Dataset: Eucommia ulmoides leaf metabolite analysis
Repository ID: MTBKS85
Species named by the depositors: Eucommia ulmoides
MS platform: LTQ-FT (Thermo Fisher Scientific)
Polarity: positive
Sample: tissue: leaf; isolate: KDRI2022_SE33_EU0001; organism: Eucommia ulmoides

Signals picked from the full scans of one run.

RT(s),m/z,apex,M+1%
1541,209.153,1.3e4,-
1543,765.281,6.9e4,-
1543,765.256,5.6e4,26
1543,922.278,3.5e4,-
1543,568.682,3.1e4,-
1543,760.302,3.0e4,34
1543,745.229,2.9e4,89
1543,406.232,2.6e4,-
1543,922.779,1.9e4,-
1543,209.154,1.8e4,-
1543,1107.259,1.5e4,-
1543,374.578,1.5e4,-
1543,747.145,1.4e4,-
1545,308.001,5.6e4,-
1545,389.217,3.2e4,-
1545,568.181,2.7e4,-
1545,411.188,2.4e4,-
1545,441.233,2.3e4,-
1545,258.568,1.5e4,-
1547,309.998,5.7e4,-
1547,663.219,4.4e4,31
1547,471.129,3.6e4,-
1547,376.035,3.1e4,29
1547,391.133,2.2e4,-
1547,311.995,1.6e4,-
1550,271.188,2.2e4,-
1550,866.708,1.6e4,-
1550,540.302,1.6e4,-
1552,806.273,4.1e4,35
1552,531.150,3.3e4,30
1552,811.229,3.2e4,-
1552,404.227,2.7e4,-
1552,307.998,1.6e4,-
1553,705.225,1.9e4,29
1553,388.204,1.3e4,-
1557,556.218,3.7e4,32
1557,561.186,3.3e4,-
1557,404.228,2.6e4,30
1557,705.204,2.1e4,-
1557,748.303,2.1e4,-
